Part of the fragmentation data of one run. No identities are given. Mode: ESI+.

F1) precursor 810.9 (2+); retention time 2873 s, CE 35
{1164.5: 32, 788.6: 16, 787.9: 20, 737.5: 18, 736.9: 82, 736.3: 100, 722.6: 19, 680.5: 41, 679.9: 57, 666.1: 24}

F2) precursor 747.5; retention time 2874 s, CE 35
{730.1: 10, 729.3: 32, 711.3: 9, 693.6: 11, 669.4: 12, 615.6: 7, 591.4: 6, 585.6: 100, 583.5: 5, 479.5: 5}

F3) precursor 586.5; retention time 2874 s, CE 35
{568.5: 100, 567.5: 71, 516.4: 8, 512.5: 24, 511.5: 19, 494.4: 44, 493.4: 42, 476.4: 20, 475.4: 17, 461.3: 11}

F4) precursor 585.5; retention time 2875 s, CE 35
{567.5: 100, 549.6: 7, 515.6: 8, 511.4: 22, 501.4: 8, 493.4: 53, 487.4: 8, 475.4: 18, 461.5: 7, 335.3: 7}

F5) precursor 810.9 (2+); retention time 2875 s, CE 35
{1165.6: 10, 1164.5: 16, 1065.5: 9, 793.2: 8, 788.1: 17, 737.4: 14, 736.5: 100, 722.7: 15, 680.1: 49, 665.9: 8}

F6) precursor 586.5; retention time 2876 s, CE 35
{568.5: 100, 567.4: 66, 512.5: 14, 511.5: 25, 502.4: 10, 494.6: 50, 493.5: 45, 488.4: 11, 476.4: 17, 475.5: 18}

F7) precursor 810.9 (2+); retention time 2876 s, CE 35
{1165.5: 17, 1164.6: 30, 793.2: 16, 788.6: 24, 787.9: 17, 737.1: 80, 736.4: 100, 722.7: 23, 680.1: 78, 666.2: 26}

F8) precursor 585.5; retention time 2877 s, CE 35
{567.5: 100, 549.5: 9, 515.4: 9, 511.5: 26, 501.5: 8, 493.5: 55, 475.5: 23, 461.4: 9, 447.3: 8, 337.3: 9}

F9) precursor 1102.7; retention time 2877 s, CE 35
{1084.7: 29, 1083.8: 13, 1044.4: 27, 892.4: 13, 666.3: 100, 665.3: 70, 648.4: 25, 647.4: 25, 486.3: 22, 485.4: 24}

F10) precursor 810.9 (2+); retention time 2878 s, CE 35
{1165.6: 16, 1164.5: 28, 793.3: 14, 788.1: 28, 737.0: 85, 736.4: 100, 722.6: 23, 680.5: 47, 679.9: 46, 666.1: 27}

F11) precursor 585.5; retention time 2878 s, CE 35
{567.5: 100, 549.5: 7, 515.4: 8, 511.4: 20, 501.4: 10, 493.5: 51, 487.4: 8, 475.4: 26, 461.3: 8, 335.3: 8}

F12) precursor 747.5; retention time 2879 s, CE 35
{729.5: 87, 711.4: 55, 693.5: 17, 658.5: 9, 651.8: 9, 617.0: 13, 585.5: 100, 583.6: 8, 573.4: 9, 546.8: 8}

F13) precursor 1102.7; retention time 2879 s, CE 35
{1084.6: 48, 1044.5: 29, 892.3: 14, 666.4: 100, 665.4: 77, 648.3: 30, 647.4: 25, 607.3: 12, 486.3: 21, 485.3: 23}

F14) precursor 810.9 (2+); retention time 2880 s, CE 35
{1165.6: 18, 1164.5: 34, 1065.5: 17, 788.1: 30, 736.9: 87, 736.3: 100, 722.7: 24, 680.5: 49, 679.8: 59, 666.1: 23}

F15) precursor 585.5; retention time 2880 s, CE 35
{567.4: 100, 549.4: 8, 529.5: 9, 515.3: 8, 511.5: 22, 501.4: 10, 493.5: 47, 487.4: 9, 475.5: 31, 335.3: 8}

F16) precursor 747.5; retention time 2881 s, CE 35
{729.3: 48, 711.3: 19, 693.6: 37, 672.9: 22, 585.6: 100, 583.2: 13, 567.4: 12, 497.4: 12, 479.2: 13, 266.3: 12}

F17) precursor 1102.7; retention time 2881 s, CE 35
{1084.6: 36, 1083.6: 17, 1044.4: 16, 1043.3: 14, 666.3: 70, 665.3: 100, 648.4: 28, 647.3: 36, 486.4: 24, 485.4: 27}

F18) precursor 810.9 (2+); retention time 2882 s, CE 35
{1165.6: 9, 1164.6: 17, 1065.4: 7, 788.1: 20, 737.4: 10, 736.6: 100, 722.7: 14, 680.5: 21, 679.8: 32, 666.2: 14}

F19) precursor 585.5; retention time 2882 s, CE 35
{567.4: 100, 529.4: 8, 511.4: 22, 493.4: 71, 487.5: 8, 475.4: 28, 473.3: 8, 461.4: 8, 447.5: 8, 335.2: 9}

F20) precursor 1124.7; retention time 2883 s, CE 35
{1106.7: 25, 1105.6: 8, 1096.8: 3, 1067.7: 3, 1066.6: 100, 1065.7: 33, 1038.6: 5, 995.6: 6, 994.7: 3}

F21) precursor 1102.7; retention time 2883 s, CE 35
{1084.6: 43, 1083.6: 15, 1044.5: 25, 892.4: 13, 666.3: 100, 665.3: 83, 648.3: 34, 647.3: 31, 486.3: 20, 485.4: 23}

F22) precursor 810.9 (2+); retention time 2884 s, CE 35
{1221.6: 7, 1165.6: 11, 1164.6: 17, 788.1: 13, 736.6: 100, 722.7: 16, 681.0: 8, 680.0: 51, 666.5: 9, 665.8: 8}

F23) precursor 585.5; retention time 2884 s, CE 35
{567.5: 100, 529.6: 8, 511.5: 25, 501.5: 7, 493.4: 55, 487.6: 10, 475.4: 25, 473.5: 7, 447.4: 8, 395.4: 10}

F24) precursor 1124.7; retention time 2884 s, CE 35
{1106.7: 24, 1105.7: 18, 1096.7: 4, 1066.6: 100, 1065.7: 88, 1038.7: 4, 1037.7: 3, 995.6: 8, 994.6: 6, 863.7: 3}

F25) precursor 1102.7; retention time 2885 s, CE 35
{1084.8: 40, 1084.1: 19, 1044.5: 30, 666.3: 100, 665.3: 75, 648.4: 33, 647.3: 26, 608.3: 13, 486.3: 23, 485.3: 17}

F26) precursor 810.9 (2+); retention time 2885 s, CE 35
{1165.5: 16, 1164.5: 32, 1065.5: 14, 793.6: 16, 788.2: 38, 737.0: 100, 736.3: 98, 723.1: 12, 722.4: 17, 680.1: 87}

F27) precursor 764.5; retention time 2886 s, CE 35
{747.5: 4, 729.4: 18, 711.2: 6, 592.4: 5, 585.6: 100, 567.5: 17, 529.6: 3, 415.2: 3, 335.4: 7, 307.2: 5}

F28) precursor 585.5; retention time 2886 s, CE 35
{567.5: 100, 549.5: 10, 529.5: 8, 511.4: 22, 493.4: 48, 487.5: 7, 475.5: 26, 461.5: 6, 395.4: 6, 335.2: 9}

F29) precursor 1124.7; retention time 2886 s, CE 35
{1106.6: 27, 1105.7: 19, 1096.6: 4, 1095.7: 3, 1066.6: 100, 1065.6: 78, 1038.8: 4, 1037.8: 3, 995.6: 8, 994.6: 6}

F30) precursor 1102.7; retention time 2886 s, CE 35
{1084.6: 43, 1083.8: 20, 1044.5: 26, 1043.4: 13, 666.4: 91, 665.3: 100, 648.4: 20, 647.4: 34, 486.4: 25, 485.4: 29}

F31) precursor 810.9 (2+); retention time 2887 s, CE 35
{1165.6: 16, 1164.6: 28, 1065.5: 11, 793.2: 12, 788.1: 29, 737.0: 72, 736.3: 100, 722.6: 16, 680.1: 83, 666.5: 11}

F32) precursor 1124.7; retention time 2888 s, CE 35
{1106.7: 24, 1105.7: 20, 1096.6: 4, 1095.7: 4, 1066.6: 100, 1065.7: 91, 1038.8: 3, 1037.6: 4, 995.7: 8, 994.6: 7}

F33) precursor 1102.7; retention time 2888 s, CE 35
{1084.6: 38, 1083.6: 18, 1043.6: 12, 892.4: 10, 666.3: 60, 665.3: 100, 648.3: 21, 647.3: 31, 486.3: 17, 485.4: 27}

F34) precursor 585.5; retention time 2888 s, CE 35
{567.5: 100, 529.4: 7, 515.5: 8, 511.5: 21, 501.4: 8, 493.5: 51, 487.4: 10, 475.4: 21, 473.4: 8, 335.3: 6}

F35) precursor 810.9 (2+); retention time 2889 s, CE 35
{1165.6: 11, 1164.5: 16, 793.2: 11, 788.1: 15, 737.4: 16, 736.6: 100, 722.4: 9, 680.5: 30, 679.9: 33, 666.1: 12}

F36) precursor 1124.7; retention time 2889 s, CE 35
{1106.6: 27, 1105.7: 10, 1096.7: 5, 1067.5: 2, 1066.6: 100, 1065.6: 49, 1038.7: 4, 995.6: 8, 994.6: 4}

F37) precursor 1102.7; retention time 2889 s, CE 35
{1084.7: 32, 1083.8: 18, 1044.5: 24, 666.3: 88, 665.3: 100, 648.3: 33, 647.3: 29, 607.4: 12, 486.3: 25, 485.3: 23}

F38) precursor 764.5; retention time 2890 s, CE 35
{747.1: 12, 741.3: 5, 729.4: 16, 728.6: 9, 666.9: 9, 585.5: 100, 567.7: 16, 501.4: 5, 493.4: 7, 335.4: 20}

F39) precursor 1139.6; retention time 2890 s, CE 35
{1121.7: 36, 1111.8: 3, 1081.6: 100, 1053.6: 3, 1010.5: 4}

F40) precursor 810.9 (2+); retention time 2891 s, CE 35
{1221.6: 12, 1165.5: 15, 1164.6: 28, 793.7: 13, 788.1: 23, 737.0: 75, 736.4: 100, 722.7: 20, 680.1: 68, 666.1: 19}

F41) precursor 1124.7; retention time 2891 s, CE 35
{1106.7: 24, 1105.7: 23, 1096.7: 3, 1095.6: 3, 1066.6: 90, 1065.7: 100, 1038.7: 4, 1037.8: 3, 995.6: 6, 994.6: 8}

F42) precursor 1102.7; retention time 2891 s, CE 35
{1084.6: 40, 1083.6: 16, 1044.5: 23, 1043.4: 13, 666.3: 69, 665.3: 100, 648.3: 28, 647.3: 27, 486.4: 20, 485.4: 28}

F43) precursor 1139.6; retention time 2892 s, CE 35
{1121.7: 41, 1111.7: 3, 1082.6: 4, 1081.6: 100, 1053.6: 2, 1010.7: 4}

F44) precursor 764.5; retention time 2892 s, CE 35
{747.4: 11, 746.5: 13, 729.4: 31, 585.6: 100, 567.6: 11, 449.5: 7, 327.5: 7, 307.3: 14, 281.3: 6, 233.1: 6}

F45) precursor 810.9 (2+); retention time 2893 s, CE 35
{1221.6: 8, 1165.6: 7, 1164.6: 18, 1065.5: 8, 788.1: 15, 737.6: 9, 736.6: 100, 722.6: 16, 680.1: 53, 666.1: 17}

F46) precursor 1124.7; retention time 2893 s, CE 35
{1106.6: 27, 1105.7: 14, 1096.7: 4, 1067.7: 2, 1066.6: 100, 1065.6: 60, 1038.7: 5, 995.7: 6, 994.6: 5, 864.6: 2}

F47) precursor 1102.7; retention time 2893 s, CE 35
{1084.6: 28, 1083.5: 17, 1044.5: 15, 1043.5: 17, 666.4: 68, 665.3: 100, 648.3: 20, 647.3: 29, 486.3: 21, 485.2: 20}

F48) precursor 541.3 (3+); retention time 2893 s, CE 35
{737.4: 12, 736.8: 100, 680.3: 5, 525.9: 7, 509.9: 13, 498.0: 4, 491.5: 15}

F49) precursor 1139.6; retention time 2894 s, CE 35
{1121.6: 40, 1111.7: 2, 1081.6: 100, 1053.7: 3, 1010.7: 3}

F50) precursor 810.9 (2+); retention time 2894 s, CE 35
{1165.6: 11, 1164.5: 24, 1065.4: 12, 788.1: 25, 737.0: 67, 736.4: 100, 722.7: 20, 680.5: 32, 679.9: 40, 666.1: 19}

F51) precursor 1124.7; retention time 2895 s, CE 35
{1106.7: 23, 1105.7: 20, 1096.6: 4, 1095.6: 3, 1066.6: 100, 1065.6: 85, 1038.6: 4, 1037.6: 3, 995.6: 6, 994.6: 6}

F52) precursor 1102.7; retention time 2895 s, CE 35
{1084.7: 37, 1044.3: 28, 892.2: 14, 666.4: 100, 665.3: 85, 648.4: 20, 647.4: 24, 608.3: 11, 486.2: 23, 485.3: 17}

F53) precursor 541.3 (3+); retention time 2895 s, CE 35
{737.5: 17, 736.8: 100, 680.2: 7, 626.3: 3, 583.1: 4, 525.8: 4, 509.9: 4, 498.0: 6, 491.4: 16}

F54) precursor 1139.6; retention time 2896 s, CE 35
{1121.6: 39, 1111.7: 2, 1082.5: 3, 1081.6: 100, 1053.7: 3, 1010.6: 4}

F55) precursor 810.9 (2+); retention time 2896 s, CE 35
{1165.5: 10, 1164.6: 19, 1065.5: 9, 788.6: 12, 787.9: 12, 736.6: 100, 722.7: 15, 680.5: 31, 679.8: 29, 666.1: 17}

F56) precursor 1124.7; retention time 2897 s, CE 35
{1106.7: 22, 1105.7: 22, 1096.7: 4, 1095.7: 4, 1066.6: 84, 1065.7: 100, 1038.6: 3, 1037.6: 3, 995.7: 5, 994.6: 7}

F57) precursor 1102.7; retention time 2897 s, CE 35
{1084.6: 41, 1083.6: 14, 1044.4: 25, 892.4: 16, 666.4: 89, 665.3: 100, 648.4: 26, 647.4: 35, 486.3: 22, 485.3: 26}

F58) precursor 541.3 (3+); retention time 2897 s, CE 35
{736.8: 100, 680.5: 6, 525.8: 6, 509.9: 10, 498.4: 3, 497.7: 2, 492.1: 5, 491.4: 8}

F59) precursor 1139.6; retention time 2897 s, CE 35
{1121.6: 37, 1111.7: 4, 1082.7: 3, 1081.6: 100, 1053.6: 3, 1010.6: 3}

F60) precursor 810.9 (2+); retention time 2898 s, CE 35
{1165.6: 10, 1164.5: 16, 1065.6: 8, 793.7: 7, 788.1: 24, 737.5: 11, 736.6: 100, 723.2: 8, 680.0: 46, 665.9: 7}

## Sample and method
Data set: Comparison of leaf metabolites among spinach varieties 2
